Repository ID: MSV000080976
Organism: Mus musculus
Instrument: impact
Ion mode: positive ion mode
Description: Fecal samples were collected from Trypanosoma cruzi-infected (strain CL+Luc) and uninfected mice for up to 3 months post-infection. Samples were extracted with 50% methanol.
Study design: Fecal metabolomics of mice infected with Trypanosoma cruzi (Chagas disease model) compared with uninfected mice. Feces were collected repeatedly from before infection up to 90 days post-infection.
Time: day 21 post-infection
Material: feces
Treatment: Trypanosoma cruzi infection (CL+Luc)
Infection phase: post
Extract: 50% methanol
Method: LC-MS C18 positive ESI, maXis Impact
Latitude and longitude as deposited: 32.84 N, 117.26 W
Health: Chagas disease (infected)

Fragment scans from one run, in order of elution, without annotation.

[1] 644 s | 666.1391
117.0950 54
157.1264 17
175.1367 39
186.1283 18
233.1788 23
313.2021 25
331.2116 24
351.2280 18
371.2450 23
380.2483 42
389.2533 60
409.2699 46
409.7702 24
438.2904 55
438.7924 25
447.2954 87
448.2975 23
467.3111 52
467.8133 28
496.3307 41
496.8364 18
505.3363 63
506.3384 20
525.3522 36
525.8553 17
554.3732 21
563.3779 68
564.3800 22
621.4196 74
622.4211 24
648.1097 17
648.4442 17
662.7859 65
663.1199 100
663.4543 59
663.7893 29

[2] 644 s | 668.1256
115.0791 3
117.0950 9
157.1255 4
175.1370 6
186.1276 4
233.1779 4
313.2008 5
331.2113 5
351.2290 6
371.2442 5
380.2481 10
380.7498 3
389.2526 12
409.2697 12
409.7720 6
438.2906 12
438.7918 6
447.2951 15
448.2986 4
467.3104 11
467.8132 6
496.3320 10
496.8357 6
505.3362 14
506.3396 4
525.3532 7
525.8561 4
554.3737 5
563.3767 11
564.3824 4
621.4185 14
622.4218 5
648.1093 6
648.4454 6
666.4527 3
668.1263 100

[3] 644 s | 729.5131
99.0846 19
115.0796 13
117.0952 38
157.1258 21
175.1367 32
233.1774 16
389.2533 21
405.2490 18
409.2692 14
417.2690 14
424.2742 13
438.2891 14
446.2866 17
447.2958 25
463.2895 14
467.3108 15
475.3083 17
496.3319 13
504.3296 23
505.3368 24
521.3318 14
533.3472 14
562.3713 13
563.3777 21
579.3743 15
621.4200 22
637.4160 16
679.4623 20
682.1326 15
682.4678 17
695.4579 19
726.1585 61
726.4937 100
726.8279 55
727.1643 29
727.4926 14

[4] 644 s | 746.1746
99.0841 4
117.0949 6
157.1264 4
175.1370 5
233.1784 3
380.2488 3
381.2396 4
389.2525 5
391.2331 3
409.2694 5
410.2609 5
438.2893 5
439.2812 6
439.7812 3
447.2946 6
449.2729 3
467.3095 5
468.3012 8
468.8064 3
496.3293 4
497.3242 6
504.3282 3
505.3346 5
507.3159 3
525.3472 3
526.3429 5
554.3719 3
555.3638 5
563.3780 5
584.3868 4
621.4180 4
679.4625 5
681.4446 4
737.5023 6
739.4819 5
746.1762 100

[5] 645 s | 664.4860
99.0845 17
115.0797 17
117.0951 52
157.1262 18
175.1365 43
186.1280 26
233.1774 28
313.2027 25
331.2124 24
351.2282 28
371.2419 24
380.2489 47
380.7497 18
389.2523 67
409.2696 62
409.7715 29
429.2840 18
438.2903 72
438.7918 30
447.2947 100
448.2973 21
467.3115 60
467.8128 32
496.3327 58
496.8338 25
505.3366 79
506.3411 24
525.3538 39
525.8546 21
554.3736 28
563.3779 75
564.3815 21
621.4195 78
622.4217 24
662.7852 60

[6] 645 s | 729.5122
87.0480 32
99.0849 39
115.0794 34
117.0950 97
157.1259 44
175.1364 56
233.1774 40
347.2070 30
388.2463 32
389.2536 43
405.2476 36
409.2684 33
417.2652 41
438.2892 41
446.2881 49
447.2941 62
463.2899 39
467.3109 30
475.3076 44
496.3320 30
504.3297 45
505.3360 58
521.3295 36
533.3507 33
562.3724 29
563.3727 47
579.3728 34
621.4188 51
637.4118 38
679.4609 52
682.4670 27
695.4566 44
726.1574 72
726.4924 100
726.8267 58
727.1626 34

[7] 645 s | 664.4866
117.0948 52
157.1078 17
157.1257 19
175.1362 40
186.1280 24
233.1779 24
313.2019 28
331.2116 26
351.2285 27
371.2429 27
380.2487 52
380.7492 21
389.2531 80
409.2692 64
409.7700 25
429.2852 18
438.2895 80
438.7915 31
447.2946 100
448.2977 23
467.3119 69
467.8136 27
496.3318 54
496.8349 24
505.3363 87
506.3398 24
525.3530 41
525.8537 23
554.3737 27
563.3777 77
564.3817 23
583.3925 19
621.4185 89
622.4240 28
662.7836 34

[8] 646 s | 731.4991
99.0845 4
117.0948 6
157.1258 4
175.1367 5
186.1280 3
233.1781 3
380.2487 3
388.2470 4
389.2517 6
405.2477 5
409.2703 5
417.2663 5
424.2753 3
431.2805 3
438.2901 5
446.2886 7
446.7871 3
447.2947 7
453.2958 3
463.2889 4
467.3114 5
475.3079 6
496.3311 4
504.3299 5
504.8299 4
505.3354 6
521.3303 3
533.3477 5
562.3696 4
563.3767 5
579.3709 3
621.4177 6
637.4142 4
679.4596 5
695.4543 4
731.5001 100

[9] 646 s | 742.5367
99.0852 43
115.0792 40
117.0952 100
157.1252 56
175.1368 78
233.1783 39
380.2482 51
381.2380 37
389.2531 53
391.2323 50
409.2675 51
410.2600 65
438.2879 70
439.2794 70
447.2944 75
449.2737 53
467.3089 52
468.3027 75
496.3264 41
497.3248 72
497.8239 35
505.3369 61
526.3434 60
555.3641 63
563.3785 59
584.3835 38
621.4186 63
679.4594 69
681.4399 53
716.4878 51
716.8218 37
737.5032 76
739.4816 59
740.1604 60
740.4954 85
740.8302 64

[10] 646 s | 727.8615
99.0853 53
117.0951 100
157.1257 53
175.1366 81
233.1782 46
380.2488 39
388.2462 49
389.2536 74
405.2470 45
409.2695 61
417.2669 58
424.2751 35
438.2908 69
446.2889 64
447.2932 84
453.2955 41
463.2893 49
467.3122 58
475.3076 69
496.3316 43
504.3285 70
505.3355 81
521.3306 42
525.3511 40
533.3472 56
562.3688 41
563.3774 59
579.3734 43
591.3914 36
621.4175 66
637.4133 37
679.4626 64
695.4556 57
725.4897 52
725.8212 44
726.1597 93

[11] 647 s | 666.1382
99.0846 18
115.0789 17
117.0949 57
157.1087 19
157.1251 24
175.1362 44
186.1279 27
233.1779 20
313.2007 28
331.2119 24
351.2271 22
371.2426 24
380.2481 43
380.7508 19
389.2525 73
409.2691 57
409.7709 29
438.2904 67
438.7915 31
447.2933 100
448.2973 27
467.3098 62
467.8108 28
496.3311 49
496.8322 28
505.3358 93
506.3362 25
525.3517 36
525.8531 22
554.3721 23
554.8745 16
563.3766 84
564.3810 25
621.4182 95
622.4202 30
663.1182 17

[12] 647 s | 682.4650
117.0948 4
157.1258 2
175.1358 3
313.2013 2
373.2398 2
375.2363 3
380.2486 3
389.2526 4
402.2604 3
409.2678 4
409.7700 2
431.2817 4
431.7844 2
433.2779 4
438.2893 4
438.7906 2
447.2939 5
460.3017 4
460.8036 2
467.3103 4
489.3217 4
491.3198 4
496.3323 3
505.3345 4
518.3433 3
525.3507 2
547.3636 2
549.3607 3
563.3768 4
607.4029 3
621.4185 3
665.4437 4
679.4584 5
680.4655 2
682.4658 100

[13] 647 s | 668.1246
117.0947 7
157.1077 4
157.1239 2
175.1363 5
186.1273 4
233.1774 3
313.2006 4
331.2110 4
342.2219 3
351.2273 4
371.2429 4
380.2486 8
380.7496 3
389.2525 10
409.2689 11
409.7701 5
429.2840 3
438.2888 11
438.7917 6
447.2938 13
448.2964 4
467.3097 10
467.8118 5
496.3311 8
496.8328 4
505.3344 11
506.3386 3
525.3517 6
525.8538 3
554.3715 4
563.3764 9
564.3806 3
621.4175 11
622.4231 4
668.1247 100

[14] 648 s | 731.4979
99.0845 3
117.0947 6
157.1262 3
175.1363 5
186.1279 3
233.1772 3
347.2065 3
380.2470 4
388.2455 4
389.2512 5
405.2477 4
409.2696 5
417.2658 5
438.2888 6
438.7916 3
446.2862 6
447.2926 6
463.2880 3
467.3102 5
475.3082 6
475.8115 3
496.3295 4
504.3273 6
504.8306 3
505.3332 6
521.3302 3
525.3490 3
533.3488 5
533.8497 3
562.3708 4
563.3768 5
621.4173 6
637.4150 3
679.4581 5
695.4549 4
731.4982 100

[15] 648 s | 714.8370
99.0843 23
117.0950 39
157.1257 29
175.1365 37
186.1259 17
233.1774 26
361.2204 19
380.2479 18
389.2531 29
395.2538 24
409.2688 23
419.2645 33
424.2734 23
438.2896 20
447.2939 40
453.2970 28
467.3095 24
477.3049 28
482.3160 25
496.3295 19
505.3338 30
511.3322 19
535.3467 25
540.3543 20
563.3759 29
593.3888 26
621.4188 31
651.4287 28
667.4583 20
667.7919 31
679.4594 29
709.4692 35
711.4836 64
711.8170 100
712.1504 63
712.4875 33

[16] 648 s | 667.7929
99.0848 2
117.0955 4
157.1077 2
157.1264 2
175.1372 3
186.1286 2
233.1788 2
313.2021 3
331.2121 2
351.2297 3
371.2443 3
380.2497 5
380.7507 2
389.2542 7
409.2704 6
409.7721 3
429.2862 2
438.2916 7
438.7934 3
447.2962 9
448.2987 2
467.3122 7
467.8141 3
496.3332 5
496.8352 3
505.3372 8
506.3419 2
525.3538 4
525.8552 2
554.3747 3
563.3789 7
564.3822 2
583.3973 2
621.4209 8
622.4240 3
667.7934 100

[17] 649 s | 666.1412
99.0849 16
115.0799 17
117.0954 51
157.1078 19
157.1266 21
175.1370 41
186.1286 26
233.1787 22
313.2025 25
331.2134 26
351.2292 24
371.2432 25
380.2497 46
380.7526 20
389.2543 71
390.2579 17
409.2710 61
409.7721 26
438.2911 60
438.7937 30
447.2957 100
448.2992 24
467.3126 60
467.8152 31
496.3325 46
496.8365 23
505.3379 89
506.3411 25
525.3548 39
525.8561 21
554.3754 22
563.3790 83
564.3821 25
621.4207 86
622.4241 30

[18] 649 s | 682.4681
117.0953 5
175.1373 3
313.2036 2
373.2426 2
375.2391 3
380.2495 3
389.2560 4
402.2644 4
409.2710 4
431.2820 5
431.7857 2
433.2808 4
438.2910 4
447.2968 5
460.3052 4
460.8053 2
467.3119 3
467.8157 2
489.3259 4
491.3226 4
496.3342 3
505.3368 4
518.3466 3
525.3563 2
547.3657 2
549.3633 3
563.3790 4
607.4050 4
621.4212 4
665.4489 4
679.4631 4
680.4662 2
682.4689 100

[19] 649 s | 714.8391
99.0849 38
115.0794 45
117.0953 100
157.1263 62
175.1374 83
233.1787 42
361.2235 52
366.2344 40
389.2538 67
395.2566 60
409.2704 52
419.2641 69
424.2761 63
438.2914 56
447.2969 78
453.2984 71
467.3134 54
477.3068 65
482.3183 70
496.3333 40
505.3388 73
511.3402 44
525.3557 40
535.3491 48
563.3802 68
593.3896 56
621.4197 70
651.4304 58
667.4600 48
667.7952 50
679.4623 77
709.4733 77
711.4858 72
711.8219 95
712.1545 63
712.4891 36

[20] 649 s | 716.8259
99.0850 4
117.0957 7
157.1266 3
175.1375 4
361.2231 4
366.2343 3
380.2494 4
389.2547 5
395.2548 5
409.2700 6
409.7731 3
419.2646 5
424.2758 7
438.2922 6
438.7945 3
447.2962 7
453.2973 7
453.7986 4
467.3132 7
477.3058 5
482.3177 7
482.8192 3
496.3321 5
505.3379 6
511.3391 6
511.8427 4
525.3522 3
535.3488 4
540.3599 5
563.3794 6
593.3879 5
621.4218 6
651.4323 5
679.4616 7
709.4741 6
716.8272 100

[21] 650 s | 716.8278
99.0851 3
117.0954 6
157.1265 3
175.1375 5
361.2237 4
366.2352 4
380.2498 4
389.2550 6
395.2555 6
409.2706 6
419.2657 6
424.2771 7
424.7787 4
438.2924 7
447.2965 7
453.2988 7
453.7996 4
467.3123 6
477.3062 5
482.3188 6
482.8221 3
496.3349 4
505.3384 6
511.3387 6
511.8398 3
525.3546 4
535.3486 4
540.3608 4
563.3814 5
593.3906 4
621.4221 6
651.4335 5
679.4653 6
680.4673 3
709.4738 5
716.8278 100

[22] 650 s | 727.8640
99.0848 48
115.0795 36
117.0956 100
157.1265 43
175.1372 74
233.1799 46
347.2080 36
380.2511 45
388.2477 51
389.2559 56
405.2486 45
409.2695 48
417.2686 67
438.2913 62
438.7968 39
446.2899 75
446.7921 36
447.2960 76
463.2920 47
467.3156 52
475.3113 68
496.3342 43
504.3339 72
505.3376 67
525.3544 36
533.3512 47
562.3752 48
563.3788 71
579.3763 38
621.4219 67
637.4169 49
679.4631 78
695.4614 55
725.4904 58
725.8256 67
726.1631 54

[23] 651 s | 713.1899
99.0858 51
117.0957 100
157.1271 49
175.1379 84
233.1788 51
361.2234 47
366.2358 40
389.2551 78
395.2565 71
409.2712 69
419.2651 72
424.2779 82
438.2929 80
447.2974 99
453.2977 92
453.8017 41
467.3142 76
477.3078 67
482.3181 87
496.3347 58
505.3378 95
511.3391 73
511.8424 43
525.3544 47
535.3500 55
540.3602 60
563.3793 76
569.3851 38
593.3894 64
621.4212 82
651.4323 69
667.4596 39
667.7961 40
679.4629 96
709.4741 94
711.4868 71

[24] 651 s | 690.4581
115.0807 3
117.0957 4
175.1375 5
233.1806 2
380.2518 2
389.2542 4
409.2723 3
419.2658 2
424.2786 2
438.2915 4
447.3007 3
467.3102 3
482.3206 2
505.3383 3
607.4045 2
621.4160 3
665.4477 2
667.4606 89
667.7949 100
668.1292 66
668.4633 30
668.7977 13
669.1302 4
670.9506 3
671.1961 5
671.4528 4
679.4653 3
686.8078 12
687.1416 19
687.4741 17
687.8124 7
688.1461 4
688.2178 2
688.4660 4

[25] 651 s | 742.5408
99.0851 12
115.0805 11
117.0956 22
157.1268 14
175.1371 26
233.1799 14
381.2410 13
389.2550 15
391.2327 11
409.2709 16
410.2632 16
438.2940 17
439.2846 16
447.2953 21
467.3121 15
468.3044 18
496.3341 15
497.3243 19
505.3376 17
526.3455 17
555.3655 15
563.3815 16
584.3856 11
621.4203 17
679.4631 15
716.1572 62
716.4925 100
716.8290 86
717.1633 35
717.4944 18
737.5052 20
739.4845 18
740.1642 17
740.4971 24
740.8353 15
740.9940 11

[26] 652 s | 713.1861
99.0847 39
117.0954 89
157.1262 42
175.1367 72
186.1278 34
233.1786 47
361.2216 42
366.2334 34
380.2487 45
389.2530 69
395.2539 58
409.2693 67
419.2642 69
424.2743 80
438.2901 64
447.2943 100
453.2955 91
453.7985 36
467.3124 62
477.3048 61
482.3171 76
496.3314 51
505.3365 66
511.3377 67
511.8376 36
525.3511 47
535.3482 49
540.3599 50
563.3781 61
569.3798 38
593.3886 54
621.4199 76
651.4306 68
679.4617 75
709.4709 75
711.4816 44

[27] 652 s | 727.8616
99.0843 42
115.0797 47
117.0954 100
157.1257 46
175.1368 75
233.1789 43
380.2487 51
388.2476 55
389.2527 70
405.2474 60
409.2712 62
417.2673 59
438.2876 60
446.2870 80
447.2933 87
463.2896 48
467.3114 73
475.3091 72
475.8114 52
496.3324 51
504.3292 60
505.3359 85
521.3320 46
525.3546 44
533.3505 63
562.3699 43
563.3752 73
621.4180 77
637.4133 57
679.4606 79
695.4571 68
701.8146 77
702.1495 53
725.4874 86
725.8206 67
726.1564 66

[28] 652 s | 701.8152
117.0949 6
157.1260 4
175.1362 5
186.1271 3
373.2433 3
375.2373 3
380.2496 4
389.2518 6
402.2613 4
409.2695 5
431.2818 6
431.7856 3
433.2807 6
438.2914 4
438.7930 3
447.2956 8
460.3037 6
467.3105 5
489.3234 5
489.8255 3
491.3198 5
496.3328 3
505.3372 6
518.3418 4
525.3541 3
547.3650 4
563.3782 4
607.4004 5
621.4175 5
665.4461 5
679.4613 6
682.1343 8
682.4657 9
682.8016 6
683.1359 3
701.8152 100

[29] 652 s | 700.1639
115.0794 13
117.0951 35
157.1275 19
175.1360 24
233.1790 19
375.2356 18
380.2475 13
389.2519 24
402.2625 19
409.2692 19
431.2834 20
433.2773 18
438.2912 24
447.2943 28
460.3039 21
467.3117 17
489.3244 20
491.3189 24
496.3329 16
505.3373 26
518.3453 19
525.3531 14
547.3627 13
549.3622 16
563.3764 23
607.4028 21
621.4215 21
665.4463 21
679.4622 25
682.1343 22
682.4666 20
696.8076 54
697.1429 100
697.4761 65
697.8112 39
698.1443 14

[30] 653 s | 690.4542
99.0850 3
117.0944 5
157.1275 3
175.1370 4
233.1765 3
380.2479 3
389.2533 3
409.2723 3
431.2807 2
433.2736 2
447.2952 4
460.3045 3
467.3129 3
489.3177 3
496.3299 2
505.3367 4
518.3450 2
563.3782 3
621.4230 3
667.4572 86
667.7923 100
668.1265 58
668.4614 29
668.7963 16
669.1305 4
671.1964 4
671.4496 4
679.4590 3
686.8040 36
687.1398 64
687.4736 49
687.8077 21
688.1395 8
688.2221 3
688.4764 7
688.7173 4

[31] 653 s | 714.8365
99.0848 52
115.0792 39
117.0950 100
157.1264 46
175.1365 73
233.1787 49
361.2221 45
366.2318 37
380.2486 37
389.2527 59
395.2533 58
409.2684 54
419.2624 74
424.2747 67
438.2900 58
447.2951 85
453.2946 76
453.7976 34
467.3108 62
477.3041 63
482.3157 63
482.8186 33
496.3307 41
505.3354 70
511.3358 55
525.3517 34
535.3457 51
540.3558 41
563.3784 67
569.3787 36
593.3856 54
621.4178 78
651.4285 61
667.7908 39
679.4603 77
709.4700 81

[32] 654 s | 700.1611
99.0850 35
117.0949 86
157.1249 40
175.1365 88
233.1778 44
375.2363 37
380.2487 40
389.2523 54
402.2622 58
402.7625 33
409.2695 59
431.2808 61
433.2788 69
438.2895 53
447.2932 72
460.3035 65
467.3105 48
467.8113 36
489.3221 56
491.3200 64
496.3313 47
505.3352 68
518.3458 46
549.3612 45
563.3784 74
607.4036 62
621.4178 74
665.4421 65
679.4614 84
680.4617 35
682.1334 40
682.4659 36
696.8068 78
697.1406 100
697.4776 72
697.8118 44

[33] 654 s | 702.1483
99.0847 4
117.0947 8
157.1251 4
175.1367 6
373.2397 5
375.2354 5
380.2483 5
389.2524 7
402.2605 7
402.7621 3
409.2704 7
431.2809 9
433.2787 7
438.2899 8
438.7927 4
447.2934 9
460.3024 8
460.8052 4
467.3102 7
489.3236 8
491.3206 5
496.3321 6
505.3366 7
518.3439 7
525.3510 4
547.3601 5
549.3622 5
563.3754 6
576.3871 4
607.4017 6
621.4198 7
665.4437 6
679.4589 8
682.1309 4
682.4623 6
702.1485 100

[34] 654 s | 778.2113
99.0846 60
115.0791 36
117.0946 100
133.0897 33
151.0894 30
157.1254 65
175.1367 90
186.1281 42
233.1777 59
374.2306 32
377.2168 35
389.2531 43
403.2518 37
409.2690 39
432.2743 37
438.2872 47
447.2931 62
461.2918 41
467.3083 45
490.3134 44
496.3289 32
505.3319 51
519.3317 44
548.3586 35
563.3768 50
577.3796 34
621.4169 45
667.4256 40
679.4621 39
725.4654 39
731.1624 31
737.5007 46
774.5208 45
774.8529 91
775.1868 87
775.5261 52

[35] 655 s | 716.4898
99.0847 2
115.0797 2
117.0950 4
175.1364 3
380.2488 2
389.2542 3
395.2547 4
409.2703 3
419.2629 3
424.2763 4
424.7771 2
431.2818 2
438.2900 4
447.2942 4
453.2961 4
453.7979 2
460.3024 2
467.3112 3
477.3062 3
482.3167 4
482.8190 2
496.3326 3
505.3370 4
511.3378 3
511.8382 3
525.3529 2
535.3474 3
540.3577 3
563.3763 3
569.3767 2
593.3877 3
621.4194 4
651.4304 3
679.4617 4
709.4708 4
716.4909 100

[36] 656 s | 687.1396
117.0954 7
157.1257 3
175.1368 6
186.1279 4
233.1781 4
313.2020 3
331.2137 3
351.2272 4
371.2437 3
380.2499 7
389.2538 9
409.2697 10
409.7727 4
438.2907 10
438.7904 5
447.2958 11
448.2991 3
467.3111 10
467.8134 5
496.3327 8
496.8355 4
505.3364 11
525.3517 5
525.8545 3
554.3745 4
563.3752 9
583.3971 3
621.4204 9
622.4199 3
667.4581 22
667.7909 21
668.1261 13
668.4592 5
679.4610 10
680.4633 4
687.1390 100

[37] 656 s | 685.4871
115.0789 5
117.0945 11
175.1367 7
186.1282 5
233.1784 6
313.2009 5
371.2430 5
380.2501 8
389.2534 10
409.2691 11
438.2887 12
438.7931 6
447.2949 16
467.3134 7
467.8111 5
496.3335 9
496.8327 5
505.3363 13
506.3381 5
525.3534 6
563.3790 10
621.4198 13
622.4215 5
667.4583 20
667.7936 17
668.1279 8
679.4606 14
680.4653 5
681.9526 7
682.1326 59
682.2017 10
682.4666 100
682.7066 6
682.8011 61
683.1347 27
683.4680 12

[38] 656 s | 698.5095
117.0947 72
157.1256 38
175.1368 63
233.1779 36
373.2420 52
375.2358 55
380.2485 58
389.2538 74
402.2616 70
409.2694 75
409.7728 35
431.2828 78
431.7844 39
433.2796 80
438.2911 82
438.7915 35
447.2943 100
460.3036 88
460.8079 38
467.3107 68
467.8126 38
489.3232 76
491.3214 72
496.3305 61
505.3372 81
518.3429 65
525.3536 41
547.3650 47
549.3614 57
563.3771 74
607.4036 66
621.4196 78
665.4440 71
679.4622 86
696.7136 46
696.8069 49

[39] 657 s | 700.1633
99.0849 38
115.0795 37
117.0952 99
157.1261 44
175.1373 74
186.1284 36
233.1784 38
373.2415 48
375.2378 55
380.2492 50
389.2528 77
402.2623 66
409.2700 59
431.2827 78
433.2797 86
438.2917 73
447.2944 100
460.3031 74
460.8055 42
467.3122 66
467.8125 37
489.3247 75
489.8270 38
491.3228 74
496.3333 49
505.3359 91
518.3461 55
525.3544 35
547.3646 41
549.3641 67
563.3782 75
607.4040 71
621.4208 84
665.4473 84
679.4615 94
697.1434 43

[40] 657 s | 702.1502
117.0951 6
175.1371 4
186.1284 3
373.2408 3
375.2373 5
380.2485 4
389.2537 6
402.2629 6
409.2699 6
431.2828 7
431.7841 4
433.2792 6
438.2904 6
438.7921 3
447.2934 7
460.3046 7
460.8068 3
467.3122 6
467.8134 3
489.3236 6
489.8275 3
491.3202 6
496.3317 5
505.3371 6
518.3449 5
518.8485 3
525.3536 4
547.3662 4
549.3634 4
563.3785 5
607.4050 4
621.4206 6
665.4470 6
679.4630 6
680.4664 3
702.1506 100
